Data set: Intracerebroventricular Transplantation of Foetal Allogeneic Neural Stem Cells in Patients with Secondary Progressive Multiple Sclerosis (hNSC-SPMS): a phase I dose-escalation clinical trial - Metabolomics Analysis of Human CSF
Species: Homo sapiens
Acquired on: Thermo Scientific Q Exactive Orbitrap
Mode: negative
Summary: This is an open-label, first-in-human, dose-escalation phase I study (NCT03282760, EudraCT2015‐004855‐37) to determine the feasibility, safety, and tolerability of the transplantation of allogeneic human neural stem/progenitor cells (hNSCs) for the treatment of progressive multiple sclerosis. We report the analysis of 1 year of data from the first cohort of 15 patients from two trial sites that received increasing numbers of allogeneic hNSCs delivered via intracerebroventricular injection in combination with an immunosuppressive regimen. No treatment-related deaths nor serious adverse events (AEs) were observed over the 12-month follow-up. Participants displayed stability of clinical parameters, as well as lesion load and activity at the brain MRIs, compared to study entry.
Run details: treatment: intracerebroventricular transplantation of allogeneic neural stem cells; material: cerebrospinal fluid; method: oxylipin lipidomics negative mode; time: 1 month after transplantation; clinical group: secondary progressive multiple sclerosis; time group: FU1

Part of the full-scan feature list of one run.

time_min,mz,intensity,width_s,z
3.94,303.0197,2.3e4,2,-
3.94,255.1347,1.9e4,16,-
3.95,527.0205,2.2e5,2,1
3.95,302.0223,7.4e4,2,-
3.95,436.9700,6.1e4,2,1
3.95,229.1440,6.1e4,3,-
3.95,562.9973,2.6e4,2,-
3.95,283.9942,2.4e4,6,-
3.95,271.1915,1.1e5,3,1
3.95,266.1034,8.2e4,2,-
3.95,391.2702,5.1e4,8,-
3.97,571.1655,5.8e4,2,-
3.97,507.2236,4.8e4,2,-
3.97,358.9933,4.5e4,4,1
3.97,307.1912,1.2e5,3,1
3.97,433.2807,2.3e4,3,-
3.97,280.9882,2.0e4,3,-
3.98,269.2122,1.6e5,28,-
3.98,291.0159,1.5e5,2,-
3.98,233.0279,1.1e5,2,-
3.98,421.0300,7.8e4,3,1
3.98,320.1900,5.7e4,2,-
3.98,411.0009,2.5e4,3,-
3.98,133.0493,2.1e4,4,-
3.98,376.0244,5.6e4,4,-
3.98,249.9780,3.0e4,9,-
3.99,285.2071,2.5e5,3,1
4.01,323.1858,3.1e4,2,-
4.02,345.0682,1.1e5,3,-
4.02,687.3174,9.9e4,5,1
4.02,447.3113,5.8e4,3,-
4.02,257.2122,4.2e4,4,-
4.02,501.0517,3.6e4,1,-
4.02,458.0005,6.6e4,4,-
4.02,367.0138,5.6e4,3,-
4.02,157.1222,4.5e4,3,-
4.02,335.1172,1.9e4,11,-
4.03,301.0230,2.9e5,2,-
4.03,316.0573,2.8e5,2,-
4.03,282.9944,2.1e5,2,-
4.03,133.0677,2.1e5,2,-
4.03,239.0229,1.4e5,2,-
4.03,138.0259,1.3e5,2,-
4.03,226.0064,1.1e5,2,-
4.03,343.0525,9.9e4,2,-
4.03,302.9845,9.8e4,2,-
4.03,414.3227,8.7e4,3,1
4.03,413.0027,8.1e4,3,-
4.03,284.9738,7.7e4,1,-
4.03,360.9726,6.3e4,2,-
4.03,380.2807,5.9e4,4,-
4.03,264.9827,5.7e4,2,-
4.03,333.1383,5.7e4,3,-
4.03,226.9864,5.6e4,2,-
4.03,493.0690,3.8e4,4,-
4.03,179.0736,3.5e4,2,-
4.03,240.0227,3.1e4,2,-
4.03,284.9909,2.5e4,2,-
4.03,132.0652,2.1e4,3,-
4.03,296.5103,2.3e5,1,-
4.03,381.0533,2.1e5,2,1
4.03,317.0541,1.6e5,3,1
4.03,416.0015,1.2e5,3,1
4.03,558.0168,1.2e5,3,1
4.03,313.4954,1.1e5,2,-
4.03,680.0756,1.0e5,2,1
4.03,458.9681,5.6e4,2,-
4.03,151.0784,5.3e4,2,-
4.03,281.0157,5.1e4,3,-
4.03,227.0038,4.8e4,3,-
4.03,222.6785,4.6e4,4,-
4.03,353.0488,3.8e4,2,-
4.03,341.0737,3.3e4,2,-
4.03,403.0481,3.3e4,3,-
4.03,454.0062,3.3e4,2,-
4.03,456.9680,3.1e4,3,-
4.03,455.9685,2.8e4,2,-
4.03,341.1779,2.8e4,2,-
4.03,325.2380,2.5e4,3,-
4.03,415.0028,2.3e4,3,-
4.03,457.9687,2.2e4,3,-
4.03,430.3170,2.2e4,10,-
4.03,174.0010,2.0e4,21,-
4.04,312.5068,2.0e5,3,-
4.04,296.5187,1.2e5,3,-
4.04,435.2957,9.1e4,2,-
4.04,451.0224,8.3e4,2,1
4.04,159.0083,8.0e4,3,-
4.04,223.3753,7.0e4,3,-
4.04,277.1441,5.9e4,3,-
4.04,287.2222,5.3e4,2,-
4.04,525.0408,3.4e4,3,-
4.04,269.1509,2.9e4,8,-
4.04,156.0656,2.5e4,10,-
4.04,403.1102,2.4e4,4,-
4.04,102.9305,2.2e4,2,-
4.04,165.0580,2.1e4,25,-
4.05,240.0635,1.1e5,18,-
4.05,455.9851,2.9e4,3,-
4.05,423.1925,2.4e4,44,-
4.05,427.0315,2.4e4,3,-
4.05,176.0819,2.4e4,5,-
4.05,127.0136,2.2e4,26,-
4.05,222.6833,4.9e4,3,-
4.05,166.0863,3.7e4,28,-
4.05,127.0371,2.7e4,20,-
4.06,391.2853,6.1e4,2,-
4.06,437.2904,6.1e4,2,-
4.06,647.3435,2.7e4,2,-
4.06,183.0767,2.4e4,20,-
4.06,450.0432,5.8e4,2,-
4.06,451.0403,4.1e4,2,-
4.06,485.0194,3.3e4,1,-
4.06,242.0605,2.2e4,9,-
4.06,185.0422,2.0e4,20,-
4.07,495.0486,2.7e5,2,1
4.07,541.0360,2.0e4,3,-
4.07,645.1308,2.0e4,5,-
4.07,128.0704,1.9e4,14,-
4.07,241.1191,1.9e4,20,-
4.07,204.9398,2.6e4,20,-
4.08,385.0813,2.5e4,3,-
4.09,161.8930,3.3e4,20,-
4.09,428.3014,3.1e4,6,-
4.09,393.1046,3.1e4,4,-
4.09,389.2548,2.6e4,4,-
4.09,241.1444,2.4e4,9,-
4.10,215.1647,9.3e4,4,1
4.10,412.3068,7.0e4,4,-
4.10,277.1808,6.6e4,2,-
4.10,315.1810,5.2e4,2,-
4.10,371.2439,4.9e4,2,1
4.10,289.9367,2.8e4,19,-
4.10,239.1650,2.2e4,6,-
4.11,569.1712,7.0e4,2,1
4.11,209.0122,5.7e4,2,-
4.11,116.9195,3.5e4,21,-
4.11,419.0508,1.3e5,2,1
4.11,255.1601,1.2e5,3,-
4.11,425.0533,1.0e5,4,1
4.11,302.0227,3.8e4,4,-
4.11,323.1474,2.8e4,3,-
4.11,303.9885,2.7e4,19,-
4.11,309.2069,2.4e4,4,-
4.11,365.0346,2.0e4,5,-
4.11,132.0555,1.9e4,20,-
4.12,431.0325,2.6e5,4,1
4.12,285.2071,1.4e5,3,1
4.12,747.3755,9.8e4,3,1
4.12,315.0215,8.8e4,3,-
4.12,247.1701,6.5e4,2,-
4.12,367.0138,5.0e4,3,1
4.12,307.1893,3.0e4,2,-
4.12,291.0160,2.7e4,5,-
4.13,329.0733,4.4e4,2,-
4.13,391.2854,1.3e5,2,1
4.13,525.0411,4.1e4,2,1
4.13,434.9908,2.1e4,4,-
4.13,459.2729,2.0e4,2,-
4.14,315.2540,6.4e4,4,-
4.15,229.1804,3.9e4,4,-
4.15,315.1345,3.6e4,2,-
4.15,300.2180,3.0e4,4,-
4.15,249.9781,3.0e4,17,-
4.15,431.3174,2.3e4,3,-
4.15,127.0382,2.3e4,20,-
4.15,283.2280,2.2e4,8,-
4.15,475.3065,9.6e4,2,1
4.15,277.1445,7.6e4,2,1
4.15,497.2886,6.8e4,2,1
4.15,393.1508,6.5e4,2,1
4.15,387.1339,2.4e4,2,-
4.15,465.2774,2.0e4,2,-
4.16,311.0629,4.3e4,7,-
4.17,323.1857,1.9e4,3,-
4.17,383.2227,1.9e4,2,-
4.17,387.2388,6.0e4,2,-
4.18,444.9911,3.0e5,2,1
4.18,503.0306,2.6e5,2,1
4.18,513.0591,2.5e5,2,1
4.18,304.9643,1.8e5,2,-
4.18,423.0093,1.7e5,2,1
4.18,232.9243,7.4e4,2,-
4.18,495.0488,6.5e4,2,1
4.18,557.0853,6.3e4,2,1
4.18,512.9783,5.3e4,2,-
4.18,350.9696,4.8e4,2,-
4.18,315.0215,4.7e4,2,-
4.18,627.0365,3.9e4,2,-
4.18,284.9742,3.6e4,2,-
4.18,347.0112,3.6e4,2,-
4.18,274.9719,3.5e4,2,-
4.18,305.9635,3.2e4,2,-
4.18,434.9623,2.8e4,2,-
4.18,507.0287,2.8e4,4,-
4.18,628.0377,2.8e4,2,-
4.18,517.0305,2.2e4,2,-
4.18,380.9972,2.1e4,2,-
4.18,530.0493,2.1e4,2,-
4.19,313.1813,2.0e4,2,-
4.20,385.3073,2.8e4,2,-
4.21,271.2279,1.3e5,9,1
4.21,795.3751,2.8e4,4,1
4.21,375.1459,2.5e4,2,-
4.21,199.1696,1.9e4,3,-
4.22,333.1368,1.4e5,7,-
4.22,292.9952,3.6e4,2,-
4.22,425.0533,1.8e5,3,1
4.22,223.3741,5.7e4,3,-
4.23,222.6800,8.4e4,2,-
4.23,226.9865,7.6e4,2,-
4.23,302.0220,5.8e4,3,-
4.23,367.0138,4.6e4,2,-
4.23,269.0340,3.3e4,3,-
4.23,436.0824,3.0e4,3,-
4.23,479.1080,2.7e4,3,-
4.23,437.0788,2.1e4,3,-
4.23,303.0197,2.0e4,3,-
4.23,283.0859,9.4e4,3,-
4.23,291.0160,8.9e4,2,-
4.23,349.0553,7.8e4,3,1
4.23,233.0279,5.4e4,2,-
4.23,414.3227,4.1e4,4,1
4.23,439.0536,2.7e4,2,-
4.23,381.0534,2.4e4,2,-
4.25,383.2414,1.8e5,2,1
4.25,451.2290,3.4e4,2,-
4.25,319.1224,2.3e4,6,-
4.25,373.2125,2.4e4,2,-
4.25,147.0650,2.2e4,16,-
4.26,284.9742,7.9e4,4,-
4.26,559.3851,7.1e4,4,1
4.26,243.1964,4.1e4,3,-
4.26,323.1064,3.5e4,2,-
4.26,334.1391,2.5e4,7,-
4.26,517.0309,2.0e4,3,-
4.27,313.2384,6.7e4,3,-
4.27,365.1404,6.2e4,8,-
4.27,445.0847,2.8e5,4,1
4.27,499.0721,1.8e5,2,1
4.27,509.1002,1.4e5,2,1
4.27,463.0954,1.3e5,2,1
4.27,553.1271,3.5e4,2,-
4.29,375.0246,1.1e5,5,1
4.29,377.0386,3.9e4,2,-
4.29,404.3380,3.8e4,2,-
4.29,222.6835,2.8e4,4,-
4.29,441.0328,2.8e4,2,-
4.29,527.0205,2.6e5,3,1
4.29,357.0137,1.4e5,4,-
4.29,436.9702,7.7e4,2,1
4.29,573.0260,6.2e4,2,1
4.29,409.0220,5.5e4,3,1
4.29,562.9972,3.2e4,2,-
4.29,595.0084,2.7e4,2,-
4.29,359.0107,2.6e4,4,-
4.29,365.2307,2.5e4,2,-
4.29,391.2702,2.4e4,2,-
4.29,564.9949,2.3e4,2,-
4.29,509.0094,1.9e4,2,-
4.30,297.2435,2.4e5,3,1
4.30,311.2228,4.9e4,3,-
4.30,171.1381,3.3e4,3,-
4.30,195.0143,2.7e4,3,-
4.30,168.0188,2.3e4,6,-
4.31,167.0192,2.1e5,5,-
4.31,485.0199,3.8e4,2,-
4.31,499.0203,2.3e4,2,-
4.31,282.9948,9.8e4,4,-
4.31,307.0471,6.1e4,2,-
4.31,365.0346,4.0e4,2,-
4.31,299.2229,3.8e4,3,-
4.31,233.0280,3.5e4,2,-
4.32,433.0119,3.7e4,6,-
4.32,479.0174,3.0e4,3,-
4.32,283.9943,2.3e4,4,-
4.33,472.3393,2.3e4,3,-
4.34,301.0231,2.4e5,7,-
4.34,312.4994,1.3e5,1,-
4.34,313.6546,1.2e5,2,1
4.34,269.0339,9.6e4,2,-
4.34,381.0534,7.2e4,2,1
4.34,415.3177,6.7e4,2,1
4.34,425.0535,5.6e4,5,1
4.34,292.9951,4.0e4,3,-
4.34,403.1105,3.9e4,2,-
4.34,519.1028,3.9e4,1,-
4.34,313.4975,3.5e4,1,-
4.34,525.0409,3.5e4,3,-
4.34,363.0768,2.8e4,2,-
4.34,312.5083,2.8e4,3,-
4.34,353.0489,2.8e4,2,-
4.34,413.0028,2.5e4,2,-
4.34,267.0541,2.2e4,2,-
4.34,458.0009,1.9e4,2,-
4.34,317.0713,1.7e5,2,-
4.34,627.1644,1.1e5,2,1
4.34,242.0376,5.7e4,7,-
4.34,243.0355,4.7e4,7,-
4.34,416.0017,3.2e4,3,-
4.34,277.1837,2.4e4,3,-
4.34,456.3446,2.3e4,3,-
4.34,415.0037,2.3e4,2,-
4.34,558.0174,2.0e4,3,-
4.35,463.0590,1.1e5,2,1
4.35,459.0069,5.2e4,2,-
4.35,517.0459,4.9e4,2,1
4.35,318.9802,2.9e4,2,-
4.35,428.3011,2.8e4,3,-
4.35,279.1636,2.2e4,5,-
4.36,299.2586,4.1e4,3,-
4.36,437.0244,3.2e4,2,-
4.36,527.0752,2.1e4,2,-
4.36,521.0824,2.0e5,3,1
4.36,409.2725,9.5e4,2,1
4.36,575.0700,6.1e4,2,1
4.36,291.1606,3.2e4,4,-
4.37,585.0987,7.9e4,2,1
4.38,407.2569,1.0e5,2,-
4.38,448.0642,5.5e4,4,-
4.39,436.0822,7.1e4,1,-
4.39,212.0450,8.5e4,3,-
4.39,226.0063,7.8e4,3,-
4.39,315.0578,4.7e4,2,-
4.40,358.9931,1.3e5,3,-
4.40,179.0190,1.2e5,2,-
4.40,151.9872,9.0e4,3,-
4.40,477.1288,8.4e4,4,-
4.40,233.0153,8.2e4,3,-
4.40,455.0723,6.7e4,4,-
4.40,164.5248,6.0e4,3,-
4.40,157.0974,5.7e4,3,-
4.40,166.2623,3.0e5,2,-
4.40,153.0019,2.4e5,3,-
4.40,168.0187,2.0e5,2,-
4.40,377.2728,2.0e5,28,1
4.40,152.9669,1.9e5,2,-
4.40,165.8181,1.8e5,1,-
4.40,427.0676,1.7e5,3,-
4.40,136.9719,1.4e5,2,-
4.40,165.8154,1.3e5,2,-
4.40,193.0350,1.3e5,3,-
4.40,233.0278,1.0e5,3,-
4.40,213.0423,9.9e4,2,-
4.40,166.8106,9.2e4,3,-
4.40,132.9752,8.8e4,3,-
4.40,156.9799,8.4e4,3,-
4.40,632.0355,8.1e4,4,-
4.40,195.0144,7.9e4,3,-
4.40,148.0005,6.0e4,3,-
4.40,131.0336,5.4e4,3,-
4.41,240.0635,1.3e5,6,-
4.41,165.5559,6.6e4,3,-
4.41,119.9606,6.0e4,2,-
4.41,139.0058,5.8e4,60,-
4.41,154.0862,5.0e4,47,-
4.41,159.9777,4.7e4,7,-
4.41,357.0138,2.5e5,5,1
4.41,164.5877,1.2e5,4,-
4.41,487.0215,5.8e4,4,-
4.41,490.0202,4.9e4,2,-
4.42,143.0701,6.2e4,24,-
4.42,136.0467,4.3e4,2,-
4.42,221.1542,1.7e5,3,-
4.42,315.0579,5.1e4,2,-
4.42,311.2593,4.7e4,1,-
4.42,731.1770,4.6e4,11,-
4.42,143.0451,3.8e4,3,-
4.43,327.2540,2.9e5,2,1
4.43,224.0314,1.9e5,9,-
4.43,250.1446,1.2e5,2,-
4.43,349.2360,7.6e4,2,-
4.43,241.1805,7.0e4,4,-
4.43,152.9670,6.6e4,1,-
4.43,151.0499,6.5e4,2,-
4.43,729.3650,4.5e4,2,-
4.43,451.0223,4.4e4,2,-
4.43,323.2199,2.5e4,2,-
4.44,309.1741,3.0e5,3,1
4.44,407.2567,4.2e4,2,-
4.44,171.0189,3.8e4,2,-
4.44,414.3219,3.6e4,2,-
4.44,125.0707,3.6e4,2,-
4.44,173.0807,3.3e4,2,-
4.44,359.0107,2.8e4,2,-
4.44,497.0923,7.5e4,2,-
4.44,157.0860,4.1e4,3,-
4.44,237.0436,3.1e4,2,-
4.44,164.9267,2.8e4,1,-
4.44,411.1572,2.6e4,2,-
4.45,645.0657,1.9e5,3,1
4.45,635.0370,9.3e4,2,1
4.45,127.0369,2.8e4,22,-
4.45,107.0236,2.2e4,1,-
4.45,583.4326,1.1e5,5,1
4.45,160.8918,3.8e4,3,-
4.45,255.1964,3.6e4,23,-
4.45,149.0708,3.6e4,3,-
4.45,242.0552,2.7e4,2,-
4.46,227.1646,3.6e4,2,-
